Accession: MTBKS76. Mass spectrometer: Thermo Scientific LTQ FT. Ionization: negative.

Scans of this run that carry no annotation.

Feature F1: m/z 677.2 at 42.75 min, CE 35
516.0 25
515.0 100
497.0 5

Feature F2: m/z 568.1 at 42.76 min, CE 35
522.8 2
521.8 7
520.8 7
510.8 4
500.9 2
498.9 8
348.6 3
347.8 100
323.3 2
304.0 16
218.8 4
207.0 16

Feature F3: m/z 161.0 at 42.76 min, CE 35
160.9 100
143.6 3
142.8 2
133.1 7
130.4 6
124.9 46
121.1 3
117.8 3
116.9 2
114.9 9
113.0 18
96.8 2
89.2 2

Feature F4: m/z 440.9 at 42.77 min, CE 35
421.2 3
396.9 9
395.0 3
372.8 17
371.8 4
304.8 6
288.9 8
287.0 12
222.0 8
220.9 89
219.9 17
218.9 100
162.9 6
161.0 16

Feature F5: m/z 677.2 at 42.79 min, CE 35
516.1 24
515.0 100
497.9 2
496.9 5
353.0 3

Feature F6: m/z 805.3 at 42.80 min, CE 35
758.2 2
685.0 2
644.1 7
643.1 100
626.1 5
625.1 57

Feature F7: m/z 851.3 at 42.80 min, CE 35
833.1 36
832.2 44
819.9 76
811.3 32
807.2 31
805.8 100
804.7 98
803.6 67
790.8 34
785.8 29
782.2 34
770.4 39
687.2 32
669.5 39

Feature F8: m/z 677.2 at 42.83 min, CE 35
516.1 23
515.0 100
497.0 5

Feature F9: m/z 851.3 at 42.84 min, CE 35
818.2 39
817.3 29
806.3 29
804.8 45
804.1 100
803.0 60
786.0 38
783.2 38
782.3 41
781.2 62
777.2 39
728.2 33
696.1 48
689.2 35

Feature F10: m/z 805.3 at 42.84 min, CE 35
758.4 2
644.2 7
643.2 100
626.2 5
625.1 68

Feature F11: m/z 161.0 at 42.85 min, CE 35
160.9 100
143.0 6
124.9 51
116.9 15
113.1 15
101.0 14
99.0 9
97.1 8
89.1 7
87.0 6
72.7 5

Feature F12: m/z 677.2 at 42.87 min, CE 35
573.1 5
516.0 32
515.0 100
498.0 3
497.0 5

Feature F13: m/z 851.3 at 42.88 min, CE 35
833.2 32
831.4 56
829.1 35
817.1 50
806.2 63
804.6 65
803.6 48
802.9 100
781.8 52
769.2 56
743.0 43
687.0 72
627.3 46
592.6 34

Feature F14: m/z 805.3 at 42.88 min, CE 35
759.1 4
758.1 2
745.1 2
644.2 6
643.1 100
626.3 5
625.1 58

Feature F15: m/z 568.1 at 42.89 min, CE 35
524.7 3
522.8 2
521.6 7
520.6 4
508.7 2
500.7 13
498.7 4
348.9 2
347.9 100
324.8 2
304.1 18
218.9 5
206.9 21

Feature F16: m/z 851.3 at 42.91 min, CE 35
833.3 24
832.1 30
831.2 52
820.4 38
818.2 31
805.5 52
804.0 99
802.9 100
784.6 24
783.1 38
781.9 49
781.2 49
688.2 42
647.2 30

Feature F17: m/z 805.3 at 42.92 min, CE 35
787.2 2
786.2 2
760.9 4
759.1 5
758.1 3
757.2 2
736.4 2
644.1 7
643.1 100
626.2 6
625.2 51

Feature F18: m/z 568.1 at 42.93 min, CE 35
524.6 3
523.0 5
521.8 10
520.4 3
508.8 4
500.7 11
498.7 4
484.8 2
476.8 2
347.8 100
304.1 15
207.1 22

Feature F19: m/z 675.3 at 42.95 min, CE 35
657.2 16
655.9 9
631.7 5
630.5 18
628.9 16
627.9 13
606.4 7
599.3 7
574.2 18
573.1 100
495.2 5
411.2 9
263.0 28
220.9 15

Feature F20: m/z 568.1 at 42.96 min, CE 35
542.9 3
521.7 3
521.0 3
510.2 2
501.0 3
500.4 3
498.9 3
432.6 4
348.8 4
347.8 100
324.8 4
304.1 16
219.0 5
207.0 19

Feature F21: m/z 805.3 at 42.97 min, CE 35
786.3 4
761.1 7
758.9 19
758.0 9
756.9 2
745.2 4
737.7 4
735.4 3
668.6 2
643.9 2
643.1 100
641.3 2
626.4 4
625.1 69

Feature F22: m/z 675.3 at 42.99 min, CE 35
656.9 22
630.8 16
629.9 11
629.0 17
627.9 16
615.7 7
606.6 7
574.1 37
573.1 100
495.1 20
411.1 35
262.9 20
262.3 8
221.1 18

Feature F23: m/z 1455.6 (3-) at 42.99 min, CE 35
1435.1 29
1434.2 100
1433.2 52
1432.3 30
1428.8 53
1427.8 53
1427.0 35
1426.2 30
1423.5 37
1422.5 63
1421.2 21
1419.0 22
1417.1 32
1416.2 42

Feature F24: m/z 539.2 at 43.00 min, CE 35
521.5 3
496.9 4
496.1 5
495.0 100
494.3 7
493.0 5
492.0 6
480.7 3
470.8 3
469.8 4
401.5 2
348.9 4

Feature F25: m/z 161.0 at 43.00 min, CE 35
161.0 100
142.8 6
130.9 10
129.2 2
126.9 5
125.0 53
118.0 3
116.9 2
112.9 16
97.4 6
92.8 3
86.0 3
85.2 3
72.9 2

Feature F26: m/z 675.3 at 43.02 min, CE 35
657.4 10
630.9 7
629.7 8
628.9 24
627.8 9
606.9 8
590.1 7
574.2 19
573.2 100
495.2 11
411.2 10
263.6 6
262.8 29
221.0 13

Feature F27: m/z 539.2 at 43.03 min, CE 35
496.9 3
495.9 2
495.1 100
494.5 14
492.9 4
491.9 4
480.5 2

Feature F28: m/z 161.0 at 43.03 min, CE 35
161.0 100
143.0 14
132.8 6
126.7 8
125.9 3
124.9 87
116.7 3
114.9 20
112.9 16
101.0 8
97.0 5
85.0 5
80.9 3
71.1 2

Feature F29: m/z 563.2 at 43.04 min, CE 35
520.2 2
519.1 100
516.8 4
515.7 8
495.0 7

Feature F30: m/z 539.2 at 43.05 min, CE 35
495.8 3
495.1 100
492.9 2
